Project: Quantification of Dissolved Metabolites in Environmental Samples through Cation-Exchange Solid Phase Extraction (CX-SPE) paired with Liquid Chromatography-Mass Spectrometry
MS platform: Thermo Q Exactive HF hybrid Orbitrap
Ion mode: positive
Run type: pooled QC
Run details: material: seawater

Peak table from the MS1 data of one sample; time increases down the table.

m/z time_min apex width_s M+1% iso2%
290.944 12.94 4.6e4 12 - -
213.976 12.94 3.4e4 10 - -
172.025 12.94 2.9e4 8 - -
346.971 12.94 1.7e4 6 - -
124.007 12.96 2.1e4 9 - -
235.958 12.97 2.3e4 12 - -
278.969 12.97 2.0e4 13 - -
223.075 12.99 4.6e4 14 - -
245.057 13.00 1.9e4 13 - -
131.071 13.02 6.5e4 19 - -
252.026 13.07 5.0e4 89 - -
178.123 13.09 6.4e4 47 - -
112.062 13.09 5.9e4 14 - -
120.056 13.09 4.3e4 16 - -
190.011 13.09 1.6e4 31 - -
96.056 13.11 5.4e4 21 - -
144.081 13.11 1.6e4 16 - -
202.934 13.12 3.2e4 89 - -
212.975 13.12 2.0e4 9 - -
356.881 13.12 1.6e4 58 - -
190.993 13.14 3.2e4 10 - -
98.097 13.14 1.8e4 47 - -
97.051 13.14 1.6e4 17 - -
168.029 13.15 8.5e4 28 - -
357.990 13.15 1.9e4 87 - -
275.278 13.17 1.7e4 16 - -
352.047 13.19 1.9e4 79 - -
428.038 13.21 2.4e4 18 - -
362.024 13.24 5.8e4 86 - -
129.957 13.24 3.4e4 92 - -
294.874 13.24 1.7e4 68 - -
229.200 13.24 1.6e4 22 - -
402.017 13.25 3.6e4 85 - -
380.876 13.27 2.3e4 85 - -
317.998 13.27 2.0e4 87 - -
292.877 13.29 4.8e4 86 - -
283.019 13.30 1.9e4 14 - -
305.002 13.30 1.8e4 11 - -
78.956 13.40 4.9e4 235 - -
105.045 13.42 5.5e4 7 - -
184.028 13.44 1.8e4 9 - -
276.895 13.53 1.7e4 53 - -
318.901 13.55 3.9e4 88 - -
216.000 13.55 2.4e4 11 - -
120.941 13.55 2.3e4 92 - -
200.975 13.58 3.9e4 26 - -
296.919 13.58 3.6e4 89 - -
105.045 13.60 6.4e4 13 - -
178.993 13.60 5.0e4 26 - -
402.884 13.60 2.6e4 88 - -
240.967 13.60 2.5e4 21 - -
332.869 13.60 2.4e4 83 - -
296.053 13.62 7.4e4 89 - -
322.911 13.62 2.7e4 91 - -
230.917 13.63 4.5e4 105 - -
170.118 13.63 2.2e4 61 - -
118.069 13.63 1.8e4 29 - -
270.909 13.63 1.8e4 85 - -
88.022 13.63 1.6e4 274 - -
232.912 13.65 1.8e4 103 - -
306.939 13.65 1.7e4 21 - -
180.160 13.67 2.0e4 648 - -
291.130 13.68 8.4e4 13 14 -
313.112 13.68 1.7e4 10 - -
226.905 13.70 3.4e4 88 - -
329.085 13.70 2.8e4 10 - -
322.868 13.70 2.0e4 88 - -
340.042 13.72 2.0e4 88 - -
164.971 13.72 1.9e4 150 - -
198.965 13.82 1.7e4 11 - -
384.222 13.82 1.7e4 77 - -
540.212 13.85 1.6e4 40 - -
290.885 13.87 2.7e4 87 - -
380.901 13.87 1.7e4 87 - -
96.056 13.88 4.8e4 28 - -
112.062 13.88 4.7e4 20 - -
584.090 13.88 4.1e4 12 - -
589.045 13.88 1.8e4 9 - -
146.926 13.90 2.1e4 94 - -
405.010 13.91 2.5e4 15 - -
130.958 13.91 2.2e4 88 - -
250.892 13.93 4.9e4 91 - -
305.048 13.95 1.8e4 14 - -
260.981 13.95 1.8e4 9 - -
92.071 13.97 3.9e4 241 - -
120.056 13.97 2.7e4 32 - -
97.051 13.97 1.9e4 19 - -
396.917 13.97 1.8e4 105 - -
340.883 13.98 5.6e4 87 - -
142.948 14.00 2.2e4 70 - -
164.930 14.05 3.2e4 73 - -
364.066 14.06 3.6e4 14 - -
268.947 14.10 3.4e4 12 - -
200.969 14.10 2.0e4 148 - -
246.965 14.12 4.8e4 12 - -
283.019 14.12 1.7e4 11 - -
287.992 14.12 1.7e4 9 - -
194.998 14.13 1.9e4 179 - -
105.045 14.18 6.1e4 30 - -
186.912 14.21 3.8e4 89 - -
105.045 14.25 5.5e4 8 - -
184.920 14.25 3.1e4 87 - -
310.878 14.25 2.8e4 42 - -
210.930 14.26 1.6e4 130 - -
422.870 14.28 2.2e4 64 - -
220.926 14.28 1.8e4 52 - -
206.047 14.28 1.6e4 45 - -
202.922 14.33 2.0e4 95 - -
376.009 14.33 1.9e4 60 - -
270.885 14.35 3.6e4 47 - -
198.149 14.35 1.7e4 183 - -
194.988 14.36 2.6e4 20 - -
216.970 14.38 1.9e4 22 - -
868.139 14.43 2.7e4 17 - -
232.926 14.45 5.1e4 12 - -
326.906 14.46 2.5e4 15 - -
141.984 14.48 3.1e4 97 - -
306.921 14.48 1.8e4 14 - -
324.914 14.51 2.5e4 15 - -
744.083 14.51 1.8e4 28 - -
304.924 14.53 4.5e4 15 - -
140.107 14.54 1.6e4 22 - -
308.940 14.56 1.2e5 15 9 -
448.959 14.56 6.5e4 10 19 -
309.974 14.56 5.2e4 13 - -
374.912 14.56 4.2e4 15 - -
682.030 14.56 3.9e4 9 - -
492.923 14.56 3.6e4 10 - -
694.917 14.56 3.6e4 8 - -
590.890 14.56 3.0e4 11 - -
444.003 14.56 2.2e4 8 - -
186.953 14.56 2.1e4 160 - -
414.930 14.56 2.0e4 13 - -
352.929 14.56 1.9e4 13 - -
612.873 14.56 1.9e4 10 - -
382.888 14.56 1.6e4 9 - -
554.923 14.56 1.6e4 8 - -
458.053 14.58 9.8e4 13 18 -
262.939 14.58 6.1e4 12 - -
286.958 14.58 5.7e4 14 - -
465.986 14.58 5.3e4 8 26 -
486.915 14.58 3.9e4 9 - -
284.921 14.58 3.4e4 14 - -
364.935 14.58 2.9e4 15 - -
480.035 14.58 2.5e4 15 - -
582.918 14.58 2.4e4 8 - -
524.905 14.58 2.0e4 11 - -
388.896 14.59 5.7e4 16 - -
172.976 14.59 2.6e4 36 - -
578.003 14.59 1.9e4 10 - -
222.950 14.59 1.9e4 130 - -
604.900 14.59 1.8e4 6 - -
542.915 14.59 1.6e4 12 - -
358.942 14.61 7.4e4 12 - -
344.933 14.61 1.6e4 9 - -
380.924 14.62 6.4e4 12 - -
208.934 14.62 3.4e4 134 - -
570.031 14.62 1.8e4 8 - -
402.906 14.62 1.7e4 11 - -
368.037 14.69 2.5e4 11 - -
340.883 14.69 1.7e4 4 - -
196.941 14.71 8.5e4 14 - -
262.913 14.71 5.0e4 11 - -
302.906 14.71 2.8e4 12 - -
296.052 14.71 2.0e4 13 - -
134.967 14.72 1.0e5 17 - -
346.055 14.72 4.8e4 15 - -
290.908 14.72 2.5e4 12 - -
298.944 14.72 1.6e4 8 - -
268.926 14.74 3.1e4 13 - -
613.160 14.74 2.8e4 13 - -
172.923 14.74 2.3e4 17 - -
388.875 14.76 2.3e4 11 - -
338.872 14.76 2.1e4 15 - -
254.916 14.76 1.9e4 14 - -
298.880 14.77 6.4e4 13 - -
270.885 14.77 5.8e4 16 - -
376.009 14.77 2.7e4 17 - -
276.962 14.77 2.3e4 26 - -
167.997 14.77 2.1e4 56 - -
487.986 14.77 1.7e4 11 - -
276.898 14.79 9.7e4 14 - -
466.004 14.81 2.0e4 13 - -
310.878 14.82 2.6e4 17 - -
300.844 14.85 3.5e4 13 - -
396.847 14.85 3.3e4 11 - -
418.829 14.85 2.2e4 12 - -
306.852 14.87 1.1e5 12 - -
180.895 14.87 7.6e4 15 - -
691.103 14.87 5.6e4 14 31 -
166.917 14.87 3.6e4 16 - -
346.845 14.87 2.4e4 11 - -
322.826 14.87 1.8e4 11 - -
404.820 14.89 1.0e5 10 - -
207.109 14.89 7.8e4 12 - -
426.802 14.89 3.4e4 9 - -
220.887 14.89 2.7e4 16 - -
495.959 14.89 2.1e4 10 - -
406.815 14.89 2.1e4 5 - -
286.866 14.89 2.0e4 13 - -
524.769 14.90 5.0e4 7 - -
118.117 14.90 2.4e4 39 - -
424.848 14.90 2.1e4 7 - -
644.719 14.90 1.8e4 6 - -
713.875 14.90 1.6e4 13 - -
296.046 14.92 3.5e4 24 - -
184.949 14.94 6.0e4 10 - -
335.102 14.95 7.5e4 10 - -
304.899 14.95 3.0e4 11 - -
336.326 14.95 1.6e4 152 - -
449.338 14.97 3.9e4 521 - -
209.013 14.97 2.2e4 166 - -
251.991 14.97 2.2e4 22 - -
854.123 14.97 1.9e4 10 - -
139.076 14.97 1.6e4 129 - -
259.929 14.97 1.6e4 14 - -
290.073 14.98 6.7e4 10 - -
323.057 14.98 5.9e4 227 - -
105.045 14.98 5.8e4 10 - -
193.002 14.98 5.1e4 138 - -
118.069 14.98 2.1e4 60 - -
293.058 14.98 1.9e4 8 - -
393.291 14.98 1.8e4 15 - -
240.906 15.00 7.7e4 19 - -
367.972 15.00 7.2e4 9 - -
487.921 15.00 6.7e4 11 - -
597.960 15.00 5.4e4 9 - -
235.951 15.00 5.1e4 11 - -
179.010 15.00 3.6e4 12 - -
230.995 15.00 3.2e4 8 - -
593.004 15.00 3.1e4 6 - -
832.903 15.00 2.3e4 8 - -
139.979 15.00 2.2e4 11 - -
352.260 15.00 2.0e4 30 - -
492.324 15.00 1.9e4 112 - -
354.994 15.00 1.8e4 40 - -
827.947 15.00 1.7e4 6 - -
452.322 15.00 1.6e4 16 - -
248.022 15.02 1.1e5 8 - -
482.966 15.02 6.4e4 9 - -
216.079 15.02 5.4e4 10 - -
607.871 15.02 5.4e4 13 - -
712.954 15.02 4.1e4 8 - -
61.068 15.02 4.1e4 505 - -
363.016 15.02 3.6e4 8 - -
478.010 15.02 3.1e4 7 - -
293.098 15.02 2.6e4 11 - -
384.222 15.02 1.7e4 41 - -
228.123 15.02 1.7e4 39 - -
60.067 15.03 1.0e5 802 - -
135.024 15.03 1.8e4 8 - -
372.927 15.05 6.8e4 12 - -
377.882 15.05 6.1e4 17 - -
602.915 15.05 5.7e4 11 - -
717.909 15.05 4.1e4 9 - -
722.865 15.05 3.7e4 12 - -
727.820 15.05 3.2e4 13 - -
580.764 15.05 2.0e4 19 - -
120.957 15.05 2.0e4 10 - -
397.399 15.05 1.9e4 264 - -
239.149 15.05 1.8e4 517 - -
492.877 15.07 5.0e4 15 - -
612.826 15.07 4.0e4 14 - -
394.234 15.07 2.1e4 25 - -
149.060 15.07 1.7e4 206 - -
180.982 15.07 1.7e4 164 - -
737.730 15.08 1.7e4 7 - -
220.916 15.10 1.2e5 25 - -
194.085 15.10 9.9e4 20 - -
252.138 15.10 7.1e4 17 - -
497.832 15.10 5.4e4 17 - -
732.775 15.10 2.4e4 14 - -
257.128 15.10 1.9e4 22 - -
455.860 15.10 1.6e4 16 - -
183.965 15.12 1.3e5 27 - -
502.787 15.12 1.0e5 9 - -
473.976 15.12 9.6e4 11 - -
278.862 15.12 8.6e4 21 - -
340.866 15.12 7.0e4 24 - -
264.884 15.12 6.3e4 25 - -
105.045 15.12 5.4e4 14 - -
593.926 15.12 4.9e4 9 - -
398.812 15.12 4.8e4 20 - -
460.815 15.12 4.7e4 21 - -
622.737 15.12 4.7e4 8 - -
617.782 15.12 4.5e4 9 - -
144.935 15.12 4.0e4 24 - -
384.833 15.12 3.7e4 21 - -
591.404 15.12 2.6e4 11 - -
518.761 15.12 2.3e4 19 - -
742.686 15.12 2.2e4 8 - -
504.783 15.12 1.9e4 21 - -
451.994 15.12 1.9e4 24 - -
158.913 15.13 5.0e4 28 - -
524.769 15.13 4.7e4 8 - -
349.118 15.13 3.5e4 8 - -
420.794 15.13 2.3e4 6 - -
713.875 15.13 1.8e4 5 - -
644.718 15.13 1.8e4 5 - -
300.844 15.15 3.2e4 18 - -
404.820 15.16 1.0e5 10 - -
426.802 15.16 4.0e4 10 - -
322.826 15.16 2.2e4 26 - -
448.784 15.18 1.9e4 11 - -
286.866 15.18 1.9e4 19 - -
546.752 15.18 1.7e4 7 - -
168.113 15.18 1.6e4 83 - -
180.895 15.20 7.5e4 50 - -
346.845 15.20 3.9e4 31 - -
176.140 15.20 1.9e4 435 - -
205.947 15.20 1.8e4 37 - -
166.917 15.22 3.9e4 61 - -
276.976 15.22 2.9e4 10 - -
495.958 15.22 2.2e4 18 - -
198.124 15.22 2.2e4 118 - -
342.901 15.22 1.7e4 136 - -
156.991 15.26 8.0e4 7 - -
262.872 15.28 2.2e4 48 - -
150.128 15.28 1.9e4 18 - -
286.859 15.28 1.8e4 73 - -
420.878 15.28 1.8e4 71 - -
412.816 15.28 1.7e4 27 - -
376.009 15.30 4.3e4 54 - -
220.887 15.30 3.3e4 68 - -
393.291 15.30 1.7e4 236 - -
520.838 15.30 1.6e4 86 - -
222.879 15.32 3.1e4 48 - -
156.949 15.32 2.0e4 43 - -
244.906 15.33 1.9e4 103 - -
105.045 15.35 4.9e4 9 - -
206.047 15.35 1.6e4 100 - -
360.868 15.38 2.3e4 73 - -
181.034 15.40 1.0e5 98 - -
245.079 15.42 1.7e4 279 - -
105.045 15.53 5.1e4 15 - -
61.062 15.53 5.0e4 729 - -
164.007 15.60 1.0e5 707 - -
292.036 15.60 1.8e4 85 - -
405.200 15.62 2.8e4 148 - -
212.033 15.68 7.2e4 380 - -
105.045 15.70 5.4e4 9 - -
198.149 15.87 1.6e4 393 - -
105.045 15.90 4.9e4 7 - -
412.390 16.00 1.8e4 101 - -
105.045 16.03 5.2e4 8 - -
286.850 16.05 1.6e4 19 - -
105.045 16.18 4.6e4 8 - -
156.991 16.22 1.1e5 4 - -
115.964 16.22 5.6e4 5 - -
158.986 16.22 5.1e4 4 - -
442.860 16.23 2.3e4 60 - -
96.056 16.25 4.6e4 18 - -
112.062 16.25 3.5e4 15 - -
105.045 16.28 4.6e4 27 - -
108.081 16.33 1.6e4 402 - -
184.889 16.38 2.1e4 86 - -
391.961 16.51 1.6e4 134 - -
167.997 16.68 1.9e4 110 - -
130.098 16.70 1.8e4 101 - -
105.045 16.75 4.7e4 7 - -
118.069 16.75 1.9e4 101 - -
366.875 16.75 1.7e4 172 - -
105.045 16.81 4.8e4 48 - -
254.980 16.81 3.0e4 103 - -
298.944 16.81 1.7e4 95 - -
401.888 16.81 1.7e4 147 - -
404.859 16.81 1.7e4 251 - -
133.097 16.83 1.0e5 45 - -
244.933 16.83 3.9e4 240 - -
232.998 16.83 2.5e4 99 - -
126.970 16.84 5.9e4 121 - -
209.013 16.86 3.4e4 58 - -
84.081 16.86 1.6e4 83 - -
250.025 16.90 4.6e4 107 - -
179.991 16.90 1.7e4 336 - -
116.071 16.91 8.3e4 67 - -
304.900 16.91 2.9e4 215 - -
186.953 16.96 3.7e4 66 - -
181.015 16.98 1.8e4 69 - -
139.988 16.99 9.9e4 83 - -
200.969 16.99 3.2e4 68 - -
322.911 17.01 4.5e4 270 - -
266.915 17.01 3.1e4 237 - -
207.018 17.03 8.1e4 81 - -
438.843 17.03 1.6e4 51 - -
112.062 17.04 3.7e4 15 - -
120.056 17.06 2.2e4 22 - -
97.051 17.06 1.7e4 14 - -
214.984 17.08 4.4e4 66 - -
118.069 17.11 1.8e4 18 - -
230.917 17.13 6.7e4 72 - -
141.984 17.14 4.2e4 75 - -
164.971 17.14 4.1e4 68 - -
115.965 17.14 4.1e4 86 - -
222.951 17.14 2.8e4 67 - -
232.912 17.14 2.5e4 67 - -
194.998 17.16 3.5e4 65 - -
169.002 17.16 2.4e4 55 - -
210.930 17.18 2.6e4 65 - -
382.878 17.19 2.9e4 255 - -
